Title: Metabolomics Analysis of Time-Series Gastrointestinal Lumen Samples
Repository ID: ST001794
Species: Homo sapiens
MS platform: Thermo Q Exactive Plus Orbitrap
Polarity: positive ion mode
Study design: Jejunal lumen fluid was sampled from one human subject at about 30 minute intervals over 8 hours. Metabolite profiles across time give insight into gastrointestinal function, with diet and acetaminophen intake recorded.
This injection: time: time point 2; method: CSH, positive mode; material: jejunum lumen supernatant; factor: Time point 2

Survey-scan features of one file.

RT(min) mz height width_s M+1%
2.05 144.9827 2.6e5 61 -
2.05 198.1954 1.2e5 6 -
2.06 198.1773 2.4e5 7 -
2.06 352.3222 1.3e5 4 -
2.06 125.9866 1.7e5 15 -
2.07 232.1151 7.6e4 23 -
2.08 196.1619 1.6e5 14 -
2.08 228.1969 1.0e5 4 -
2.09 403.3545 1.6e5 3 -
2.13 198.1958 1.1e5 7 -
2.14 196.1842 7.4e4 7 -
2.15 136.1054 8.4e4 2 -
2.16 214.1497 4.4e5 24 -
2.16 237.0770 8.6e4 3 -
2.16 214.1203 8.5e4 8 -
2.17 214.1094 2.2e5 64 -
2.17 214.9578 1.1e5 13 -
2.17 158.0352 8.1e4 6 -
2.17 380.2783 1.4e5 3 -
2.17 198.1960 1.1e5 8 -
2.18 403.3543 3.9e5 3 33
2.18 214.0677 1.2e5 12 -
2.18 214.1165 1.1e5 10 -
2.19 200.1652 1.2e5 3 -
2.19 222.1470 9.9e4 2 -
2.19 140.0686 9.9e4 4 -
2.20 407.2706 1.5e5 3 -
2.20 379.2394 9.3e4 2 -
2.20 492.3545 4.6e5 3 26
2.20 469.2787 3.8e5 3 24
2.20 198.1773 2.4e5 12 -
2.20 311.1474 1.5e5 3 -
2.20 241.2281 1.0e5 7 -
2.20 158.0195 7.5e4 5 -
2.22 198.1350 7.4e4 14 -
2.22 524.3730 1.3e5 4 53
2.22 230.1411 9.8e4 14 -
2.22 196.1185 9.6e4 13 -
2.23 139.1234 4.8e5 16 -
2.24 214.1444 4.3e5 7 -
2.25 260.1521 9.1e4 3 -
2.25 197.1683 8.6e4 17 -
2.25 418.8815 7.4e4 3 -
2.27 196.1618 1.4e5 7 -
2.27 460.8695 8.5e4 8 -
2.28 214.9574 1.2e5 9 -
2.28 214.0305 3.9e5 5 -
2.28 183.1944 7.5e4 5 -
2.31 210.0589 9.4e4 5 -
2.31 341.3175 9.1e4 8 -
2.31 432.3697 8.4e4 4 -
2.32 570.4594 7.9e4 3 -
2.34 526.4333 1.4e5 3 -
2.34 350.8937 1.0e5 6 -
2.34 346.8819 1.5e5 73 -
2.34 380.2782 1.0e5 3 -
2.35 194.1182 4.2e5 98 -
2.35 403.3542 3.5e5 3 31
2.35 200.1653 1.0e5 3 -
2.35 304.8955 8.2e4 7 -
2.36 492.3545 4.3e5 3 23
2.36 469.2789 3.3e5 3 28
2.36 438.3803 1.7e5 3 -
2.36 311.1474 1.7e5 3 -
2.36 482.4067 1.5e5 3 -
2.36 214.1127 1.3e5 10 -
2.36 214.0644 1.2e5 8 -
2.36 404.3383 7.3e4 3 -
2.37 198.1942 1.1e5 7 -
2.38 394.3538 8.8e4 3 -
2.39 125.9866 1.5e5 47 -
2.39 256.2641 1.4e5 3 -
2.40 198.1772 2.3e5 4 -
2.40 151.0970 1.8e5 40 -
2.40 196.2194 9.2e4 4 -
2.40 198.2361 7.9e4 4 -
2.40 157.0840 7.7e4 2 -
2.40 420.3334 8.9e4 3 -
2.41 158.0350 9.6e4 5 -
2.41 237.0771 8.2e4 5 -
2.42 246.2438 9.4e4 9 -
2.42 196.1213 8.9e4 26 -
2.43 158.0198 7.5e4 9 -
2.44 214.1497 4.7e5 3 -
2.44 198.1964 1.2e5 18 -
2.44 214.1170 9.3e4 17 -
2.44 215.1055 9.0e4 5 -
2.45 252.0466 1.6e5 53 -
2.45 460.8694 8.4e4 5 -
2.45 218.1520 7.5e4 3 -
2.47 369.3849 1.6e5 3 16
2.47 239.1495 9.3e4 7 -
2.47 416.3746 8.5e4 4 -
2.47 270.2801 1.3e5 2 -
2.47 504.3909 9.6e4 2 -
2.48 198.1958 1.3e5 12 -
2.48 158.0350 1.1e5 5 -
2.48 198.2379 7.7e4 5 -
2.49 196.2221 9.0e4 13 -
2.50 385.3802 1.4e5 3 -
2.50 214.1128 1.3e5 17 -
2.50 198.1359 7.9e4 19 -
2.52 214.0643 8.2e4 8 -
2.52 324.8941 7.7e4 9 -
2.53 197.1682 7.4e4 4 -
2.53 159.0271 8.5e4 21 -
2.54 283.2643 8.0e4 3 -
2.55 198.1773 2.4e5 18 -
2.55 214.9577 1.4e5 3 -
2.55 237.0773 9.8e4 10 -
2.55 388.3433 9.5e4 3 -
2.55 214.0562 9.1e4 5 -
2.57 337.3088 3.5e5 4 33
2.58 312.3633 1.3e5 3 -
2.58 210.0590 9.8e4 12 -
2.59 196.1185 8.7e4 5 -
2.59 215.1056 8.4e4 5 -
2.60 214.0305 4.4e5 8 14
2.60 404.2962 2.0e5 3 16
2.60 282.2802 1.3e5 5 -
2.60 198.1959 1.1e5 14 -
2.60 196.1564 9.5e4 35 -
2.61 336.3274 3.0e5 3 27
2.61 228.1968 1.0e5 4 -
2.61 441.4430 1.7e5 3 -
2.61 455.4589 1.2e5 3 -
2.61 196.1197 1.1e5 17 -
2.61 398.3754 1.0e5 2 -
2.61 212.2021 8.9e4 3 -
2.61 173.0791 8.4e4 13 -
2.62 213.2284 1.2e5 11 -
2.63 294.9400 8.8e4 5 -
2.64 214.1507 4.1e5 5 -
2.65 295.3006 7.6e4 2 -
2.65 439.3157 1.5e5 3 33
2.67 196.1618 1.3e5 7 -
2.68 430.3907 1.6e5 3 -
2.68 158.0346 8.1e4 8 -
2.68 695.3944 4.6e5 3 38
2.68 143.1547 9.0e4 3 -
2.68 460.8696 8.8e4 13 -
2.69 702.4965 4.9e5 3 39
2.69 214.0303 3.8e5 6 -
2.69 353.2673 1.9e5 4 -
2.69 196.1564 8.6e4 22 -
2.70 196.1598 1.6e5 31 -
2.70 158.0196 1.0e5 9 -
2.71 214.0644 1.2e5 5 -
2.72 356.9105 2.5e5 73 -
2.72 196.2199 9.7e4 7 -
2.72 159.0271 9.0e4 14 -
2.73 379.2831 1.5e5 3 -
2.74 628.5011 9.3e4 3 -
2.75 214.0360 3.3e5 5 -
2.75 198.1963 1.3e5 10 -
2.75 214.1162 1.0e5 4 -
2.75 584.4753 1.2e5 3 -
2.75 215.1056 8.8e4 7 -
2.77 214.1127 1.5e5 6 -
2.77 214.1204 9.4e4 7 -
2.77 540.4484 1.4e5 3 25
2.78 260.1519 9.1e4 6 -
2.79 214.1453 4.6e5 3 -
2.79 158.0304 2.4e5 6 -
2.79 457.3303 1.1e5 3 -
2.79 442.3541 9.5e4 3 -
2.80 414.3225 2.7e5 3 24
2.80 496.4228 1.6e5 3 18
2.80 435.2520 1.3e5 3 -
2.80 418.3119 1.4e5 3 23
2.82 452.3960 2.0e5 3 -
2.83 408.3697 1.6e5 3 -
2.83 280.8912 8.6e4 2 -
2.84 424.8980 1.4e5 73 -
2.84 364.3434 9.4e4 2 -
2.85 493.3262 1.7e5 2 -
2.85 215.1057 1.1e5 8 -
2.85 158.0349 1.1e5 7 -
2.85 302.3064 1.0e5 11 -
2.85 214.1167 9.4e4 2 -
2.86 214.1458 4.8e5 3 -
2.86 395.2574 1.2e5 3 -
2.86 306.8960 7.4e4 6 -
2.87 198.1960 1.3e5 11 -
2.87 196.2222 8.8e4 11 -
2.87 217.0984 8.0e4 6 -
2.87 232.1152 7.5e4 7 -
2.88 198.1773 2.6e5 5 -
2.88 256.2281 8.5e4 3 -
2.90 214.0675 1.4e5 20 -
2.90 414.8697 1.2e5 6 -
2.90 196.1216 9.4e4 7 -
2.91 220.1683 8.8e4 2 -
2.92 208.1705 4.6e5 3 -
2.92 193.1594 4.1e5 3 16
2.92 227.2124 4.0e5 2 -
2.92 173.1331 3.5e5 3 -
2.92 191.1435 3.2e5 3 -
2.92 236.1628 3.2e5 3 -
2.92 211.1703 3.1e5 2 -
2.92 444.3809 3.1e5 3 -
2.92 175.1488 3.0e5 3 -
2.92 417.3700 2.5e5 3 -
2.92 266.1529 2.0e5 3 -
2.92 266.1734 1.9e5 3 -
2.92 163.1486 1.6e5 3 -
2.92 793.6304 1.5e5 2 -
2.92 368.3171 1.3e5 2 -
2.92 362.3040 1.0e5 2 -
2.92 210.1859 9.8e4 3 -
2.92 406.2945 8.8e4 2 -
2.92 254.1738 8.3e4 2 -
2.92 181.1593 7.3e4 3 -
2.92 554.1778 1.4e5 3 -
2.92 286.2386 1.4e5 2 -
2.92 445.4014 1.3e5 2 -
2.92 221.1755 1.0e5 2 -
2.92 158.0349 8.9e4 6 -
2.92 209.1782 7.8e4 2 -
2.93 398.8987 1.3e5 8 -
2.93 534.8739 1.1e5 4 -
2.93 222.1134 8.3e4 5 -
2.94 164.9306 1.5e5 73 -
2.94 173.0791 8.1e4 3 -
2.94 183.1944 8.0e4 3 -
2.95 540.8911 7.3e4 3 -
2.95 198.1774 2.2e5 3 -
2.95 352.8989 1.6e5 6 -
2.96 158.0304 2.1e5 4 -
2.96 214.1165 1.7e5 3 -
2.97 278.8941 2.4e5 73 -
2.97 472.9037 1.1e5 5 -
2.97 580.3656 1.0e5 2 -
2.97 196.1199 9.9e4 6 -
2.98 215.1058 1.0e5 7 -
2.98 383.2570 8.9e4 2 -
2.98 198.1340 7.9e4 28 -
2.98 456.3485 1.0e5 2 -
2.99 217.1056 1.1e5 5 -
2.99 239.2254 1.0e5 4 -
2.99 211.1942 9.6e4 3 -
3.00 716.4751 1.1e5 2 -
3.00 256.2281 1.1e5 2 -
3.00 721.4313 1.0e5 2 -
3.00 196.2196 1.0e5 6 -
3.00 276.1998 7.3e4 12 -
3.01 362.9274 2.5e5 16 -
3.01 430.9151 2.0e5 17 -
3.01 545.3818 1.2e5 2 -
3.01 574.4331 7.3e4 2 -
3.01 588.4491 4.9e5 2 35
3.01 602.4648 2.5e5 2 42
3.01 539.3003 1.5e5 2 -
3.01 466.8867 1.1e5 24 -
3.01 381.3000 1.1e5 3 -
3.01 429.2416 7.9e4 3 -
3.02 216.9235 3.0e5 24 -
3.02 439.3220 9.1e4 2 -
3.03 214.0652 1.5e5 6 -
3.03 420.8863 1.3e5 13 -
3.03 225.2100 1.3e5 26 -
3.03 158.0352 9.2e4 4 -
3.03 524.8453 7.3e4 5 -
3.04 424.2837 3.4e5 2 -
3.04 444.3808 2.8e5 2 -
3.04 198.1774 2.3e5 4 -
3.04 236.1628 2.1e5 2 -
3.04 196.1598 1.5e5 26 -
3.04 214.1132 1.4e5 11 -
3.04 158.0199 9.5e4 10 -
3.04 214.0302 4.1e5 1 -
3.04 193.1594 3.8e5 2 -
3.04 211.1703 3.5e5 2 -
3.04 208.1705 2.8e5 2 -
3.04 266.1734 2.6e5 2 -
3.04 417.3695 2.5e5 2 -
3.04 173.1331 2.5e5 2 -
3.04 343.3330 2.4e5 10 -
3.04 221.1756 2.3e5 2 -
3.04 163.1486 2.1e5 2 -
3.04 445.4014 1.6e5 2 -
3.04 213.2284 1.2e5 4 -
3.04 214.9575 1.2e5 7 -
3.04 220.1682 1.2e5 4 -
3.04 239.1495 9.0e4 6 -
3.04 334.3110 8.6e4 3 -
3.04 158.0637 7.5e4 5 -
3.05 209.1546 3.8e5 2 -
3.05 175.1488 2.7e5 2 -
3.05 181.1593 2.6e5 2 -
3.05 503.2582 2.5e5 3 -
3.05 227.2123 2.1e5 2 -
3.05 191.1434 1.7e5 2 -
3.05 198.1962 1.2e5 7 -
3.05 302.3065 9.7e4 9 -
3.05 268.2278 7.8e4 5 -
3.06 741.6441 3.0e5 3 -
3.06 390.3590 1.4e5 3 -
3.06 507.3330 1.4e5 2 -
3.06 415.2617 1.4e5 2 -
3.06 298.2750 1.4e5 6 -
3.06 519.2233 1.1e5 2 -
3.06 352.2471 8.5e4 5 -
3.07 140.0686 4.8e5 2 -
3.07 253.2535 4.8e5 3 -
3.07 718.5663 4.6e5 2 -
3.07 497.2413 4.1e5 3 25
3.07 773.5480 4.0e5 2 43
3.07 429.2537 3.1e5 4 -
3.07 565.2291 3.0e5 4 27
3.07 784.6870 2.4e5 2 48
3.07 142.9967 2.3e5 34 -
3.07 1085.8388 2.0e5 2 53
3.07 271.2640 1.9e5 2 -
3.07 336.2520 1.7e5 4 -
3.07 798.7016 1.3e5 2 -
3.07 159.0272 1.2e5 9 -
3.07 312.2546 1.0e5 3 -
3.07 252.2329 9.0e4 4 -
3.08 214.0678 1.5e5 9 -
3.08 294.2437 1.3e5 4 -
3.08 770.6705 9.3e4 1 -
3.08 186.2224 9.1e4 4 -
3.08 598.4910 1.5e5 2 -
3.08 196.1191 1.1e5 17 -
3.08 308.2081 1.1e5 4 -
3.08 493.2294 1.1e5 3 -
3.08 487.2425 1.0e5 3 -
3.08 359.3282 9.9e4 6 -
3.09 332.2957 1.7e5 2 -
3.09 341.3175 1.7e5 11 -
3.10 320.2572 2.6e5 30 -
3.10 554.4642 1.8e5 2 -
3.10 474.3805 1.5e5 4 21
3.10 196.1618 1.4e5 3 -
3.10 275.2784 1.0e5 7 -
3.10 465.3203 1.0e5 2 -
3.10 143.1547 9.1e4 5 -
3.10 125.9866 8.9e4 4 -
3.11 533.2817 2.8e5 2 39
3.11 167.1549 1.5e5 37 -
3.11 138.0919 1.1e5 4 -
3.12 220.9350 2.3e5 6 -
3.12 510.4383 2.2e5 2 -
3.12 420.8863 1.7e5 5 -
3.12 580.3662 1.0e5 2 -
3.12 196.1565 8.8e4 6 -
3.12 352.8987 1.6e5 5 -
3.12 217.1056 1.2e5 6 -
3.12 173.0791 9.5e4 3 -
3.13 446.3490 2.7e5 4 -
3.13 451.3044 2.7e5 4 24
3.13 466.4117 2.0e5 2 -
3.13 395.2780 1.8e5 4 35
3.13 158.9646 1.8e5 7 -
3.13 225.2099 1.4e5 5 -
3.13 346.8821 1.3e5 6 -
3.13 424.8981 1.2e5 5 -
3.13 239.2254 1.1e5 3 -
3.13 210.0590 9.9e4 10 -
3.13 315.2111 8.0e4 7 -
3.13 410.8573 7.9e4 3 -
3.13 534.8745 7.6e4 3 -
3.14 430.9151 2.5e5 6 -
3.14 164.9306 1.5e5 6 -
3.14 198.1964 1.1e5 4 -
3.14 414.8698 1.0e5 5 -
3.15 422.3853 2.0e5 2 -
3.15 214.1128 1.8e5 5 -
3.15 365.3404 1.5e5 2 -
3.15 252.0465 1.1e5 2 -
3.15 158.0348 1.0e5 3 -
3.15 187.1268 8.0e4 5 -
3.15 152.9476 7.9e4 3 -
3.15 356.9105 2.5e5 6 -
3.15 218.9205 1.4e5 7 -
3.15 294.9400 1.3e5 6 -
3.15 472.9036 1.1e5 5 -
3.15 214.0642 1.0e5 3 -
3.15 291.2441 7.9e4 4 -
3.16 216.9235 3.3e5 6 -
3.16 405.2265 2.8e5 1 -
3.16 362.9274 2.6e5 6 -
3.16 429.2414 1.9e5 4 -
3.16 398.8988 1.1e5 6 -
3.16 144.1751 9.2e4 3 -
3.16 488.8743 9.1e4 4 -
3.17 435.3232 1.7e5 5 -
3.17 385.2363 1.3e5 6 -
3.17 449.3393 9.9e4 1 -
3.17 378.3590 9.3e4 2 -
3.17 415.2739 8.5e4 3 -
3.18 249.1857 4.8e5 2 -
3.18 356.2806 4.6e5 2 -
3.18 225.1966 1.4e5 6 -
3.18 153.1391 1.2e5 7 -
3.18 422.3259 1.0e5 2 -
3.18 196.1213 9.1e4 5 -
3.18 214.0712 2.7e5 7 -
3.18 408.3120 2.4e5 2 -
